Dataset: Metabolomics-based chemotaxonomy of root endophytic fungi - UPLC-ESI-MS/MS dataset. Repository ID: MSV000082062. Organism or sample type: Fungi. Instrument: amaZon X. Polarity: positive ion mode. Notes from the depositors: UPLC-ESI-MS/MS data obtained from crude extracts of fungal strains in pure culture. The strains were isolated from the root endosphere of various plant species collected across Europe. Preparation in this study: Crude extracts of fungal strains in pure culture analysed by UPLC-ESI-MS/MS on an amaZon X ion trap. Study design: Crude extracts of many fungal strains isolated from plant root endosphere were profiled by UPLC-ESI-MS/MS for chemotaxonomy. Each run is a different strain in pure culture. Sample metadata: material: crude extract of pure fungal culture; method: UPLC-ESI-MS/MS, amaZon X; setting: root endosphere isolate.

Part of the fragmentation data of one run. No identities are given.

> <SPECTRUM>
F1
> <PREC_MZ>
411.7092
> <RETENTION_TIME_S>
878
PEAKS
(173.0843,7)
(251.0403,6)
(267.1059,12)
(268.1375,9)
(269.1219,9)
(283.1634,10)
(284.1172,6)
(297.2673,5)
(298.2128,35)
(301.0525,9)
(335.2946,7)
(339.1812,5)
(351.3651,5)
(352.2659,9)
(353.1746,6)
(354.3000,8)
(376.2683,7)
(392.2180,10)
(392.3961,5)
(393.3080,100)
(394.2412,31)
(395.2163,7)

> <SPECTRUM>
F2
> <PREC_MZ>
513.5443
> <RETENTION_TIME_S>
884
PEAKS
(185.0802,45)
(239.0719,44)
(301.0844,81)
(317.1780,40)
(327.3400,41)
(331.1444,55)
(369.2117,43)
(427.3821,91)
(438.2280,46)
(445.2937,54)
(450.4579,41)
(467.2757,50)
(469.2126,77)
(469.4243,48)
(471.3697,52)
(476.0031,54)
(476.2347,46)
(477.1776,54)
(494.2258,70)
(495.2993,95)
(496.3980,100)
(502.9294,48)

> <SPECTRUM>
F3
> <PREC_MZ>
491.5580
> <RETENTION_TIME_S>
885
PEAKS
(174.9884,17)
(179.0673,13)
(211.0622,22)
(276.1675,10)
(367.1393,37)
(380.2548,14)
(392.3689,11)
(416.3849,21)
(429.3197,20)
(431.2246,19)
(435.1606,11)
(445.2495,10)
(447.3118,100)
(448.1761,12)
(448.6711,12)
(457.4354,14)
(472.3332,12)
(472.7267,13)
(473.3698,33)
(474.4399,20)
(474.8676,11)
(475.3703,29)

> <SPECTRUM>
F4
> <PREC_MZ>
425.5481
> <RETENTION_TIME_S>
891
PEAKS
(211.1154,17)
(249.0846,13)
(257.0595,25)
(266.0962,14)
(277.1472,18)
(283.1779,16)
(291.9443,12)
(298.1121,16)
(307.2339,29)
(313.1116,17)
(339.0854,18)
(355.8342,14)
(363.4202,18)
(365.1925,94)
(391.2329,63)
(396.3095,74)
(405.3296,28)
(406.4135,86)
(407.3421,100)
(408.3291,26)
(409.1813,15)
(409.3578,15)

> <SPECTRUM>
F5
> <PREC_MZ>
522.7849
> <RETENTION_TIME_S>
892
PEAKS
(181.1684,25)
(264.2144,53)
(265.2596,74)
(266.2266,19)
(268.2679,19)
(277.1835,15)
(283.0330,30)
(298.3232,100)
(299.3165,22)
(347.1960,20)
(393.2442,16)
(449.2689,16)
(463.2438,22)
(477.1762,17)
(478.2923,19)
(492.2690,15)
(503.1105,25)
(503.3795,47)
(504.4269,70)
(504.5735,19)
(505.3871,64)
(506.4376,27)

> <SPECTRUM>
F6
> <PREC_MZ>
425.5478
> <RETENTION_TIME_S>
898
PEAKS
(128.0579,22)
(163.1469,23)
(185.0843,23)
(203.1356,29)
(215.2090,33)
(251.1469,29)
(255.0844,26)
(270.2164,21)
(276.0224,42)
(296.2126,24)
(303.1780,25)
(314.3030,25)
(337.1563,38)
(340.6791,46)
(365.2625,100)
(367.3716,31)
(379.2947,52)
(387.4246,42)
(406.2732,79)
(407.0385,35)
(407.2644,91)
(407.4021,32)

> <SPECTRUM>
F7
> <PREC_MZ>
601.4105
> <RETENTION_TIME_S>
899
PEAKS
(226.1039,5)
(261.2634,7)
(277.1174,6)
(321.1741,39)
(323.2287,100)
(331.0297,6)
(349.1030,8)
(354.2986,5)
(389.1731,8)
(411.2405,5)
(415.2261,7)
(424.4739,5)
(439.9926,5)
(446.7406,6)
(475.2068,6)
(530.3611,9)
(541.5024,6)
(581.3303,11)
(582.3106,10)
(583.4268,10)
(584.5074,5)
(599.3594,9)

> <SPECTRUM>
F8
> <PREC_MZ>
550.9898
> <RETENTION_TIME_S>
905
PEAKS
(241.2032,2)
(280.2914,12)
(281.1918,3)
(282.3102,2)
(296.3544,7)
(297.3496,5)
(298.3249,100)
(298.7977,2)
(299.2743,12)
(300.3280,3)
(323.1156,3)
(326.2682,12)
(370.3968,2)
(505.3971,5)
(506.3644,4)
(506.5373,6)
(511.7092,2)
(516.3907,4)
(531.3687,3)
(532.4438,2)
(533.3322,3)
(534.5297,6)

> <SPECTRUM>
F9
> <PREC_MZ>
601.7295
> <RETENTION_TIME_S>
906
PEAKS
(293.1160,8)
(321.1585,100)
(322.1375,28)
(323.1991,21)
(333.2603,11)
(415.1669,9)
(416.2501,8)
(485.3842,8)
(538.5083,17)
(540.4444,20)
(541.4257,14)
(542.4937,13)
(543.4436,9)
(557.3669,11)
(558.3704,11)
(564.3438,11)
(567.4746,7)
(582.4409,24)
(583.4140,39)
(584.1615,9)
(585.3108,33)
(591.3525,12)

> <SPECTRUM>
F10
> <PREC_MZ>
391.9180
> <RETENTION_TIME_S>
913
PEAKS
(171.0674,6)
(173.0910,45)
(185.1380,4)
(209.0912,6)
(211.0478,5)
(213.0674,4)
(223.0561,4)
(225.0251,5)
(227.0692,6)
(231.2210,6)
(237.1061,13)
(247.1362,5)
(249.1508,5)
(251.1505,5)
(265.1019,100)
(266.1487,85)
(267.1334,40)
(307.1974,11)
(321.1990,8)
(322.2304,4)
(372.3850,7)
(373.3279,4)

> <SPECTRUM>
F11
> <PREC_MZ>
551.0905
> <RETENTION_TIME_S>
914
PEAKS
(241.1793,5)
(245.1769,4)
(280.2192,59)
(282.2841,10)
(295.1819,7)
(296.3311,5)
(298.3029,100)
(299.3507,16)
(326.2600,33)
(327.1751,6)
(393.1218,7)
(490.5570,7)
(494.3979,4)
(504.5291,5)
(505.3358,5)
(506.4727,13)
(508.3355,4)
(516.4360,4)
(521.5173,4)
(532.4106,4)
(533.3451,8)
(534.4330,13)

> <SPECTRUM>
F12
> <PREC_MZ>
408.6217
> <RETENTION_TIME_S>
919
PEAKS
(198.1215,9)
(226.1119,22)
(227.1291,8)
(240.1181,22)
(255.1617,11)
(266.1366,6)
(268.1667,20)
(282.1622,11)
(308.2094,8)
(322.2397,11)
(336.2642,11)
(350.2562,100)
(351.3070,25)
(362.2768,5)
(364.2988,32)
(365.2772,16)
(366.2743,94)
(367.2699,25)
(380.2826,43)
(381.2921,8)
(390.2820,33)
(391.3340,13)

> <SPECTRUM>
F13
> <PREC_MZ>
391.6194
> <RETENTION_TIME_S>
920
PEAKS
(149.0583,34)
(158.1298,14)
(163.1413,14)
(173.0367,46)
(195.1079,16)
(199.1173,14)
(209.2034,21)
(223.0601,26)
(236.9492,23)
(249.1648,16)
(250.1627,21)
(265.1279,100)
(266.1459,96)
(267.1815,60)
(268.1245,27)
(269.1926,17)
(279.1078,18)
(307.1459,17)
(321.2559,33)
(372.2695,58)
(373.2923,44)
(375.3306,25)

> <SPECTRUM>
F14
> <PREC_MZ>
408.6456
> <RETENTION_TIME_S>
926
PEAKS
(188.1624,10)
(226.1407,21)
(240.1642,20)
(266.1776,10)
(268.1761,33)
(269.1464,7)
(283.1750,7)
(294.1394,9)
(308.2098,8)
(322.3523,8)
(336.2329,8)
(350.2641,100)
(351.2370,26)
(352.2747,7)
(364.2252,33)
(366.2913,100)
(367.2711,19)
(380.3271,32)
(381.2454,11)
(389.3071,11)
(390.2930,50)
(391.2653,21)

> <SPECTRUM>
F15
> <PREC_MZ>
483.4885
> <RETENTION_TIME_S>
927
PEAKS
(198.0225,22)
(267.1966,17)
(273.1815,19)
(275.1395,18)
(283.1125,90)
(284.1432,24)
(311.0550,17)
(324.0206,17)
(341.2092,18)
(368.1578,22)
(423.4532,19)
(436.1522,39)
(437.2707,18)
(439.4616,17)
(456.3319,19)
(464.3349,65)
(465.2023,100)
(465.4292,30)
(466.3569,54)
(466.5215,18)
(467.3168,40)
(481.3998,21)

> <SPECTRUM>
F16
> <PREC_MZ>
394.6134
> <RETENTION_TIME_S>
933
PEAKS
(119.0844,2)
(132.9622,1)
(134.1082,100)
(135.1619,13)
(142.9907,2)
(170.1068,2)
(252.1000,3)
(267.3030,1)
(282.1875,10)
(283.0979,2)
(295.2331,2)
(308.1570,2)
(309.2032,2)
(322.2262,43)
(323.1948,58)
(324.3173,3)
(325.3196,1)
(336.0860,2)

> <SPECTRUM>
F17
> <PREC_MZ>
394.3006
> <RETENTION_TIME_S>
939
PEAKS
(134.1367,6)
(171.0483,4)
(199.1456,8)
(211.1296,7)
(212.1330,4)
(213.0829,3)
(225.1085,3)
(227.1513,3)
(251.1079,9)
(267.1529,21)
(268.1600,100)
(269.1482,41)
(270.1691,6)
(283.1804,4)
(295.1265,4)
(297.1614,3)
(309.1721,6)
(323.1151,4)
(335.1929,12)
(336.2632,5)
(375.2433,5)
(376.2598,3)

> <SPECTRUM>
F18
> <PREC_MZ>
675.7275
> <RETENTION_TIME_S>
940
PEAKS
(233.1781,5)
(263.1493,18)
(331.0538,3)
(335.1744,4)
(391.2136,3)
(397.0829,3)
(401.3029,3)
(407.1509,3)
(419.1398,78)
(420.1414,10)
(504.2406,5)
(540.7722,4)
(541.3229,100)
(542.2838,23)
(543.2257,4)
(549.4904,4)
(600.2423,3)
(603.2404,4)
(629.5530,4)
(657.4560,8)
(659.6880,6)
(667.7106,14)

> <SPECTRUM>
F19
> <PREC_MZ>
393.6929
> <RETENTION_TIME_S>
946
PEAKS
(134.1293,33)
(135.1493,3)
(199.1271,7)
(211.1128,7)
(225.1437,3)
(227.1604,3)
(239.1783,3)
(251.2119,4)
(252.1697,3)
(265.2048,3)
(267.1696,20)
(268.1357,100)
(269.1459,33)
(270.1445,5)
(291.1615,4)
(297.2233,4)
(309.2031,7)
(322.2080,12)
(323.2746,16)
(335.2111,18)
(336.3085,5)
(375.2936,5)

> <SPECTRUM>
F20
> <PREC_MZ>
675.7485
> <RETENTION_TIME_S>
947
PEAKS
(263.0474,18)
(335.1409,42)
(336.2461,20)
(337.2334,31)
(359.1054,14)
(391.2431,23)
(393.0856,11)
(393.3046,20)
(419.1430,54)
(420.1238,12)
(541.3624,100)
(542.2596,29)
(573.2866,11)
(587.3340,15)
(599.4333,21)
(600.4041,13)
(601.3957,22)
(636.4373,11)
(637.4386,16)
(655.4936,9)
(657.4126,11)
(661.0229,13)

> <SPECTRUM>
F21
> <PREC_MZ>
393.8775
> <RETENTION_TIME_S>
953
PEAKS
(134.1129,31)
(187.1184,6)
(199.0710,9)
(211.0926,9)
(213.0952,6)
(229.1674,4)
(251.1844,12)
(252.1049,4)
(253.1630,6)
(265.1691,5)
(267.1370,24)
(268.1270,100)
(269.1415,30)
(270.1768,5)
(291.1417,9)
(295.2388,5)
(309.1713,6)
(322.2299,14)
(323.2166,19)
(335.1970,19)
(337.2212,12)
(375.2488,7)

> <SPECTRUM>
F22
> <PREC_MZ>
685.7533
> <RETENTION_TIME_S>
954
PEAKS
(331.1467,66)
(345.4135,69)
(361.1470,66)
(389.1210,53)
(418.1467,30)
(429.0296,71)
(555.4282,63)
(572.7406,81)
(590.3968,69)
(610.5532,45)
(613.3656,44)
(613.5900,44)
(616.5322,50)
(617.3078,61)
(638.3658,100)
(639.2407,45)
(641.3362,25)
(646.4594,33)
(647.4910,48)
(651.3687,50)
(667.8062,48)
(683.5223,54)

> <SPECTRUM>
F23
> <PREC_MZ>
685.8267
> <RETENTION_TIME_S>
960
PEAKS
(287.9592,71)
(355.1416,52)
(364.1781,70)
(428.9976,65)
(551.0867,51)
(554.2719,44)
(557.8344,72)
(615.5062,100)
(619.2913,40)
(625.8345,47)
(638.4120,43)
(649.5262,45)
(660.2251,44)
(666.3164,62)
(666.8969,55)
(668.4548,53)
(669.4451,63)
(674.8977,42)
(675.3078,57)
(676.9108,45)
(677.3358,61)
(683.3636,65)

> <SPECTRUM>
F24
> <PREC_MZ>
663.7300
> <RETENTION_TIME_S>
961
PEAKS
(336.2081,1)
(384.3345,1)
(423.3168,1)
(439.1856,1)
(481.2968,1)
(495.2791,29)
(496.2609,18)
(497.2510,3)
(549.3373,2)
(551.3021,79)
(552.2982,35)
(553.3035,6)
(581.3031,1)
(606.7374,1)
(607.3455,100)
(608.3129,29)
(609.2350,2)
(609.4099,3)
(643.6185,2)
(645.3082,2)
(646.4111,3)
(655.8123,1)

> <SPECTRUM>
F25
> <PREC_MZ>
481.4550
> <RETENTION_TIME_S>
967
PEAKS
(283.1031,3)
(325.1690,12)
(326.1827,3)
(355.1876,100)
(356.1517,17)
(357.3119,1)
(395.2610,1)
(410.3061,1)
(453.2131,6)
(463.2532,2)
(464.2776,1)
(465.3178,2)

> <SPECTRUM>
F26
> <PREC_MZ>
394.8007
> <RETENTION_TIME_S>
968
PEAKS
(134.0844,20)
(177.1090,6)
(211.1085,6)
(215.1370,9)
(229.1511,6)
(241.1008,9)
(243.1597,7)
(251.1465,13)
(253.1592,11)
(267.1627,8)
(268.1385,18)
(269.1661,100)
(270.1171,13)
(271.2092,15)
(293.1494,12)
(311.2277,24)
(312.2611,8)
(323.1865,10)
(325.2129,9)
(337.2834,9)
(377.2463,26)
(378.2805,7)

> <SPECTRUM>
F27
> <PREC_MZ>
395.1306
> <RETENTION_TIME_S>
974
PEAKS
(134.0887,55)
(173.1294,12)
(199.1536,12)
(251.1020,19)
(253.1714,19)
(267.1684,26)
(268.1487,61)
(269.1226,100)
(270.1235,20)
(271.1930,12)
(282.2156,26)
(311.2081,30)
(323.2146,31)
(324.2655,14)
(325.2885,12)
(335.1986,13)
(337.2012,21)
(348.2997,11)
(375.2336,17)
(376.2665,13)
(377.3114,35)
(378.2581,11)

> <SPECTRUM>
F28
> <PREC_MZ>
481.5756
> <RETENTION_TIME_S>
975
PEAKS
(224.1436,6)
(239.1022,32)
(283.1285,100)
(284.1073,13)
(312.2670,7)
(315.2340,7)
(326.1149,7)
(327.0467,7)
(338.2796,8)
(355.1526,49)
(355.3002,9)
(356.1592,13)
(367.2819,11)
(435.2634,14)
(436.3807,9)
(437.3265,8)
(452.3924,7)
(457.6784,7)
(462.3667,28)
(463.3193,24)
(464.4175,17)
(465.2016,38)

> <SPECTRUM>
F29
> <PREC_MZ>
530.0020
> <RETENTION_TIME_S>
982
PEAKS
(172.9644,7)
(195.0055,7)
(311.8358,6)
(317.1312,8)
(320.2399,6)
(330.1635,7)
(333.0907,9)
(339.2304,11)
(349.1638,29)
(359.2701,7)
(362.7946,10)
(374.4281,7)
(395.2173,29)
(396.2951,9)
(452.2419,9)
(483.3369,9)
(511.2942,41)
(511.5757,7)
(512.4250,100)
(512.7028,19)
(513.4838,44)
(528.4739,12)

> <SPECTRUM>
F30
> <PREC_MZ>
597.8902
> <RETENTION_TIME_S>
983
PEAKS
(276.9756,3)
(310.2910,3)
(313.1679,6)
(315.0759,3)
(317.1681,100)
(318.2192,14)
(319.1794,3)
(327.1360,2)
(340.3956,2)
(357.1803,2)
(429.2971,4)
(529.3442,4)
(536.4313,3)
(537.4111,2)
(538.4670,2)
(539.3273,4)
(551.3036,3)
(552.3363,3)
(567.2982,3)
(578.5142,15)
(579.4910,5)
(581.4125,7)

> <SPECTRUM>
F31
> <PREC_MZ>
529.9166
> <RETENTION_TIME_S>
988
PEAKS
(160.0215,11)
(226.9319,11)
(245.0726,19)
(300.0217,11)
(301.2720,13)
(315.1204,100)
(316.1200,19)
(318.1480,12)
(330.1468,14)
(349.1337,23)
(376.2095,16)
(416.3411,11)
(446.3014,14)
(456.2726,11)
(471.3598,11)
(483.3264,25)
(510.2791,25)
(510.4811,27)
(511.3104,41)
(512.4562,62)
(513.3259,27)
(513.5191,10)

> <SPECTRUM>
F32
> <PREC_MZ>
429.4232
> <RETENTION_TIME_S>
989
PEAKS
(135.1157,13)
(163.1010,30)
(165.1289,25)
(175.0388,14)
(244.0849,18)
(261.0669,100)
(283.3445,15)
(285.1972,15)
(309.2219,24)
(311.1946,78)
(318.3406,14)
(327.3544,19)
(342.2802,18)
(367.2375,13)
(392.2278,14)
(400.2615,16)
(401.3589,22)
(409.2936,50)
(410.2848,37)
(411.2377,54)
(412.3463,40)
(419.0226,14)

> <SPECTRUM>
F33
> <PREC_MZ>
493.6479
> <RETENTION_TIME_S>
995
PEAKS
(243.1302,1)
(269.0932,13)
(270.0983,3)
(381.2412,100)
(382.2303,23)
(383.2466,3)

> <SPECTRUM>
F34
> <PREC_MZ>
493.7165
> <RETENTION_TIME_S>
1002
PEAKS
(159.0327,3)
(177.0609,2)
(219.0579,3)
(243.1816,21)
(244.1638,7)
(261.1822,28)
(262.2010,6)
(263.0845,3)
(269.1744,9)
(279.2242,27)
(280.1522,3)
(313.2381,4)
(363.2675,3)
(381.2448,100)
(382.2378,16)
(383.3468,3)
(461.2585,2)
(474.1895,2)
(474.5551,4)
(475.4301,76)
(476.3840,21)
(477.4533,2)

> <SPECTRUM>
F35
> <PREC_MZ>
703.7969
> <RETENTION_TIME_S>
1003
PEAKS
(263.1434,11)
(285.0532,7)
(412.3060,4)
(419.1132,87)
(420.1418,22)
(435.3271,6)
(485.2409,4)
(546.7777,4)
(561.7841,4)
(569.2740,100)
(569.4706,12)
(570.3698,39)
(571.3292,6)
(630.3075,4)
(632.3033,5)
(642.4142,5)
(652.3030,4)
(657.3052,4)
(683.9286,5)
(685.4119,6)
(692.4282,7)
(698.9596,5)

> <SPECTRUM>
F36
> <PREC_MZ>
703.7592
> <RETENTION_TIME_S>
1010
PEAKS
(263.1833,14)
(353.0604,14)
(408.3944,15)
(413.3509,18)
(419.1551,86)
(475.6563,14)
(476.2672,15)
(523.7719,15)
(566.8146,15)
(569.3257,100)
(570.3973,36)
(574.2953,16)
(615.4048,19)
(635.3929,21)
(640.7646,21)
(683.3840,23)
(684.5321,24)
(685.3684,39)
(693.4504,36)
(694.3779,15)
(695.3987,21)
(701.4037,24)

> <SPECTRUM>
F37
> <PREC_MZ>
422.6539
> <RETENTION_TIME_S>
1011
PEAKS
(120.1273,3)
(134.1111,44)
(135.1120,6)
(148.1457,11)
(149.0782,2)
(195.0821,6)
(196.0384,2)
(239.1216,4)
(296.2325,12)
(308.2673,2)
(322.2299,11)
(323.2279,6)
(324.3656,3)
(336.2285,100)
(337.2439,36)
(338.2576,9)
(349.7098,2)
(350.2473,12)
(351.3026,7)
(365.2940,2)
(377.0804,3)
(377.2735,2)

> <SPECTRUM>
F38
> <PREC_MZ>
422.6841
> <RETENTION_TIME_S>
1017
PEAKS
(120.0551,2)
(134.0846,16)
(148.0876,12)
(162.1255,3)
(176.1668,1)
(195.1125,3)
(239.1594,2)
(252.1456,1)
(296.2229,7)
(308.1831,1)
(322.2635,12)
(323.2563,2)
(336.2438,100)
(337.2422,38)
(338.3160,7)
(350.2404,11)
(351.3156,6)
(364.3172,1)
(376.8377,2)
(377.2491,2)
(378.2898,2)
(384.1190,2)

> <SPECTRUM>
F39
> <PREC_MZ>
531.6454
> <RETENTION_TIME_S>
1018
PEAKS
(177.1591,25)
(231.0845,21)
(292.1468,39)
(349.1397,79)
(364.2719,27)
(394.8033,21)
(406.3193,30)
(430.1468,28)
(463.0030,29)
(463.4919,20)
(464.7016,47)
(471.1843,34)
(483.5477,19)
(485.3670,38)
(497.3346,25)
(500.5233,38)
(513.3483,100)
(513.5077,22)
(514.4097,55)
(515.3840,99)
(515.5201,24)
(521.6526,34)

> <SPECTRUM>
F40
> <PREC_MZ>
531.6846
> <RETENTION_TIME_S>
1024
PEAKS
(195.0712,20)
(279.2458,40)
(280.2256,11)
(303.1785,8)
(317.2604,10)
(349.1064,100)
(350.1136,8)
(359.3297,9)
(362.8274,14)
(400.2074,9)
(412.2719,11)
(459.3301,10)
(461.8531,10)
(475.1156,7)
(481.4370,9)
(487.2691,11)
(491.2003,12)
(512.4747,20)
(513.2469,19)
(514.2676,10)
(515.4012,59)
(530.1432,13)

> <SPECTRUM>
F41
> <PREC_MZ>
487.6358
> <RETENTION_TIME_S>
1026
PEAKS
(134.0532,5)
(177.0699,10)
(231.1685,7)
(253.0394,6)
(261.1381,7)
(305.0872,100)
(306.1595,9)
(317.1526,13)
(329.1630,9)
(350.9288,7)
(413.1700,16)
(415.1407,5)
(437.2730,6)
(441.0203,6)
(457.4458,7)
(468.4292,13)
(469.2983,15)
(470.5412,11)
(471.3105,12)
(471.5089,5)
(475.3075,7)
(485.5146,5)

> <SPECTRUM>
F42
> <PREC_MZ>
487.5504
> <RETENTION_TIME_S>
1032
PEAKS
(189.0821,11)
(217.1056,14)
(231.2019,9)
(242.0216,9)
(245.1829,11)
(261.2353,14)
(279.0565,9)
(305.1029,100)
(306.0641,14)
(315.1133,16)
(337.0789,15)
(345.1532,10)
(352.8021,8)
(408.1494,10)
(413.1415,19)
(420.6855,22)
(441.2765,9)
(443.3291,13)
(468.4611,16)
(470.3576,29)
(471.2614,25)
(485.3123,11)

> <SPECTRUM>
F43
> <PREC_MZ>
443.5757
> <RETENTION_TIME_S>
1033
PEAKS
(158.9280,8)
(226.9211,21)
(261.1012,100)
(262.0849,8)
(271.0566,14)
(305.2864,9)
(306.8166,64)
(308.7159,9)
(308.8952,9)
(342.2878,11)
(357.0217,11)
(374.3216,10)
(387.3639,9)
(397.2520,12)
(398.2101,13)
(399.0999,14)
(400.2889,9)
(424.4322,19)
(425.3275,34)
(426.3226,28)
(427.3514,9)
(441.3518,14)

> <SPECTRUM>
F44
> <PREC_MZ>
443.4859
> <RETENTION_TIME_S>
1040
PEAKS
(205.0484,12)
(226.8635,22)
(261.0667,100)
(262.1557,18)
(299.2421,11)
(306.8515,38)
(308.7899,33)
(316.1466,9)
(328.1320,14)
(357.2395,16)
(397.2184,23)
(398.3247,17)
(399.2513,21)
(400.3005,10)
(409.2947,14)
(421.1755,12)
(423.3722,22)
(424.3238,25)
(425.2220,29)
(426.2319,22)
(427.3638,16)
(441.3801,14)

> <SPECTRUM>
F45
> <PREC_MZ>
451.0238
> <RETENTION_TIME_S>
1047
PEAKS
(134.1129,34)
(190.0905,45)
(194.0663,6)
(210.1180,8)
(236.0342,6)
(239.0539,10)
(250.0103,6)
(306.1844,32)
(307.2462,9)
(312.3828,30)
(322.2511,100)
(323.2502,16)
(338.2751,12)
(364.2825,9)
(378.2928,17)
(379.2914,12)
(394.3249,16)
(395.3516,15)
(400.4420,8)
(431.2548,11)
(435.4217,7)
(449.2703,9)

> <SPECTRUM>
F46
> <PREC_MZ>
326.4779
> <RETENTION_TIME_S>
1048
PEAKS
(158.9583,5)
(167.0532,1)
(172.1777,2)
(180.9427,3)
(184.1531,8)
(186.1987,100)
(187.1540,10)
(190.9378,2)
(198.1780,1)
(211.0196,4)
(225.1872,4)
(226.2140,1)
(256.7379,2)
(258.8969,3)
(266.0533,2)
(269.1177,2)
(280.1588,3)
(280.7717,2)
(282.1984,8)
(299.0842,1)
(307.2375,5)
(309.2075,3)

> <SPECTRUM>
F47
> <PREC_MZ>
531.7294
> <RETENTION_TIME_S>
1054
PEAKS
(242.8550,2)
(245.2680,3)
(250.2055,7)
(264.2719,2)
(280.2501,8)
(281.3303,2)
(282.2691,9)
(285.1698,3)
(310.3033,2)
(317.2295,14)
(318.2240,3)
(349.0865,6)
(359.1823,2)
(362.8062,2)
(461.9371,4)
(502.5375,6)
(503.5143,6)
(512.5096,49)
(513.5698,20)
(514.4836,100)
(515.4448,34)
(516.2464,3)

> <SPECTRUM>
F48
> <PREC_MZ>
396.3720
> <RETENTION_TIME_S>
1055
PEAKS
(130.1665,75)
(134.1024,41)
(135.0865,6)
(252.1838,5)
(267.2336,7)
(268.1278,8)
(269.2160,9)
(282.1987,8)
(283.1403,8)
(284.2868,14)
(309.2098,5)
(311.0376,6)
(322.2173,7)
(323.2040,21)
(327.1083,10)
(340.3610,100)
(341.3581,22)
(349.1760,10)
(351.0247,5)
(377.1511,13)
(377.4552,5)
(394.2993,28)

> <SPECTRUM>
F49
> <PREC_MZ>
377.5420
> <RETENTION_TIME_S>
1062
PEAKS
(183.1338,8)
(195.0808,8)
(197.0513,7)
(199.1339,5)
(211.1486,5)
(213.1563,6)
(227.1407,8)
(237.1599,5)
(251.1595,35)
(252.2173,9)
(253.1339,20)
(265.2084,5)
(269.1560,5)
(279.1730,5)
(283.2083,19)
(293.1932,100)
(294.2101,16)
(297.2164,12)
(298.2780,5)
(307.2373,15)
(311.0895,5)
(335.1923,6)

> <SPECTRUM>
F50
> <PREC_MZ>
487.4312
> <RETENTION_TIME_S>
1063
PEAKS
(175.1286,14)
(187.1277,13)
(216.9551,20)
(219.0547,13)
(220.8998,16)
(305.0915,100)
(306.2189,22)
(316.1666,18)
(369.2068,14)
(372.0223,11)
(413.1997,30)
(431.2084,13)
(437.3170,16)
(441.2107,15)
(443.2243,14)
(466.7339,12)
(467.3670,19)
(468.3820,21)
(469.3346,28)
(470.4422,19)
(471.2386,21)
(485.4108,24)

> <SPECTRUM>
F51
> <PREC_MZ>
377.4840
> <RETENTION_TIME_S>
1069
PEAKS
(157.0829,6)
(159.1409,8)
(183.1312,12)
(197.1288,7)
(209.0942,7)
(211.1128,8)
(213.1037,8)
(223.0834,8)
(227.1431,11)
(237.1044,9)
(251.1286,35)
(252.1316,11)
(253.1652,22)
(269.2601,9)
(283.2245,22)
(293.1958,100)
(294.2163,9)
(297.2722,11)
(307.1609,17)
(308.1699,7)
(308.8038,7)
(335.2812,9)

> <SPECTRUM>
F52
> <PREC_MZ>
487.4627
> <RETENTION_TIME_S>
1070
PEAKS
(161.0572,17)
(174.9196,20)
(218.8922,19)
(261.1661,17)
(277.1438,16)
(305.1382,100)
(306.2018,17)
(337.0550,31)
(339.2486,19)
(343.1623,28)
(345.1465,20)
(346.2142,18)
(413.1913,99)
(414.1722,24)
(415.1356,29)
(439.3553,21)
(441.2685,19)
(468.2964,22)
(469.1741,27)
(471.2933,26)
(477.1863,22)
(485.3660,22)

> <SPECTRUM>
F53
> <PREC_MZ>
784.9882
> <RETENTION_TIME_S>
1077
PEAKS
(413.1530,80)
(414.0916,37)
(487.2435,53)
(502.2458,39)
(503.3419,37)
(504.3069,34)
(509.9592,38)
(531.2211,47)
(599.4412,100)
(723.4841,49)
(737.2041,34)
(738.2299,34)
(739.5286,39)
(740.4818,32)
(743.0530,36)
(753.9341,45)
(763.3160,33)
(766.4128,43)
(766.6334,72)
(767.6201,72)
(775.3467,33)
(781.4643,51)

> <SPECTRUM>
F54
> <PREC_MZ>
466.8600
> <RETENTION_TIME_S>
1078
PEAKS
(283.1751,33)
(299.1656,41)
(325.1272,34)
(326.1322,30)
(327.2303,49)
(333.0828,28)
(335.1176,98)
(336.0708,30)
(337.1995,100)
(339.2043,32)
(355.1204,23)
(404.7537,26)
(405.2201,23)
(418.2197,52)
(425.2379,25)
(431.2489,26)
(431.7259,36)
(432.2756,57)
(432.7291,43)
(438.7284,31)
(439.2798,28)
(452.7973,24)

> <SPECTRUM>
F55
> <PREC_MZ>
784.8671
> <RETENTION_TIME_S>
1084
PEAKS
(413.2110,100)
(487.0921,45)
(491.4569,33)
(504.4803,37)
(555.3657,31)
(598.6338,35)
(599.5374,88)
(706.9292,32)
(723.5956,41)
(730.7405,34)
(736.1310,53)
(736.8988,38)
(737.3666,67)
(744.1096,34)
(744.8638,35)
(752.1157,30)
(754.1781,52)
(756.9382,32)
(765.5801,95)
(767.9328,32)
(772.6357,31)
(772.8709,68)

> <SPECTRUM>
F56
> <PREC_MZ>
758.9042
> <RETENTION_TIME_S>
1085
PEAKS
(487.3275,50)
(496.3293,58)
(555.1158,65)
(573.6117,35)
(601.3927,52)
(664.4664,88)
(665.3735,42)
(710.3599,49)
(711.3209,49)
(712.3683,48)
(713.3454,35)
(721.9582,40)
(724.9333,67)
(735.7264,42)
(738.4928,96)
(739.4214,59)
(740.3775,79)
(740.9484,58)
(741.6163,100)
(746.4049,41)
(748.7947,42)
(749.9991,43)

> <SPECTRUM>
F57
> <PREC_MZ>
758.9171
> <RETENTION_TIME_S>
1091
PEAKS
(502.3790,32)
(573.4609,38)
(601.5459,36)
(664.4323,52)
(665.3566,35)
(686.3933,33)
(700.4772,33)
(710.3610,71)
(711.2806,42)
(712.3503,43)
(722.6681,53)
(729.4850,34)
(733.9319,41)
(736.9253,36)
(737.3536,39)
(738.5765,55)
(739.4777,73)
(740.1259,42)
(740.3922,34)
(741.4261,100)
(745.7868,51)
(749.4945,37)

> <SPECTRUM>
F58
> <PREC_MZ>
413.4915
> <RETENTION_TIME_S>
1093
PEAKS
(161.1418,13)
(173.1531,16)
(219.1187,22)
(241.1547,33)
(255.1480,39)
(269.2551,24)
(283.1249,21)
(284.1640,15)
(297.1901,17)
(311.2178,18)
(344.2679,13)
(367.2639,14)
(368.3180,16)
(370.6514,30)
(383.7724,15)
(390.7209,16)
(391.9179,21)
(393.1192,21)
(394.3369,14)
(394.8400,14)
(395.3165,100)
(396.3746,36)

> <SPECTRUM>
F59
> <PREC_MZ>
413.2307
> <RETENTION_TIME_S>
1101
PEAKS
(159.1164,28)
(191.8986,14)
(199.1154,14)
(227.0446,16)
(283.1423,17)
(284.1283,18)
(301.1138,41)
(312.1815,16)
(342.3793,26)
(368.2310,19)
(370.0226,14)
(385.1859,14)
(389.7828,18)
(392.6701,15)
(393.1107,19)
(394.2852,48)
(395.3836,100)
(396.3782,16)
(405.0461,16)
(406.4653,17)
(409.3253,17)
(410.0031,32)

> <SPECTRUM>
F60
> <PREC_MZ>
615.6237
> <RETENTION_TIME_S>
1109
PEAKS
(334.2242,20)
(337.2879,26)
(339.1685,23)
(379.4095,28)
(415.1904,22)
(516.7319,27)
(522.2546,20)
(546.5847,21)
(552.6223,29)
(554.4282,24)
(562.9307,37)
(569.3031,31)
(596.3094,30)
(596.4852,25)
(597.0063,31)
(597.3418,100)
(597.6443,37)
(598.3519,73)
(599.4647,55)
(600.6770,24)
(610.1163,26)
(611.1157,20)

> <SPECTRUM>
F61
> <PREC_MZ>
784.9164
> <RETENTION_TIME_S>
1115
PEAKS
(413.1428,97)
(513.3972,51)
(593.8883,46)
(594.9431,47)
(684.8746,44)
(685.5065,53)
(691.4416,49)
(722.6060,71)
(724.4501,58)
(736.8843,76)
(737.4818,56)
(747.9087,51)
(748.9988,45)
(752.5555,46)
(757.0660,89)
(760.4528,49)
(764.3036,86)
(764.7022,48)
(764.9481,50)
(766.4482,100)
(773.3847,49)
(779.3666,56)

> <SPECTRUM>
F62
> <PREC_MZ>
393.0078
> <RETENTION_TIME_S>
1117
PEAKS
(134.0733,22)
(148.9874,95)
(166.9582,22)
(245.0108,15)
(249.1484,16)
(251.0800,18)
(266.2000,16)
(267.1552,27)
(268.1075,100)
(269.1812,39)
(278.9403,19)
(279.1893,19)
(280.0901,19)
(281.1224,16)
(322.1255,20)
(323.1568,13)
(335.0865,14)
(350.0347,13)
(371.8907,13)
(375.3300,16)
(378.3057,15)
(391.0653,29)

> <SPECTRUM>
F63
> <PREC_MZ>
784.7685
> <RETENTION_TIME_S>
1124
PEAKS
(593.8746,79)
(623.8739,23)
(666.1157,24)
(678.7416,25)
(683.4702,50)
(684.4031,27)
(685.4950,100)
(705.3576,34)
(708.2007,34)
(710.5129,23)
(724.3266,42)
(733.0312,25)
(736.8646,49)
(737.5420,25)
(738.1995,27)
(742.0533,37)
(752.2455,23)
(752.8347,23)
(754.8040,23)
(759.7612,23)
(764.4064,25)
(769.4598,29)
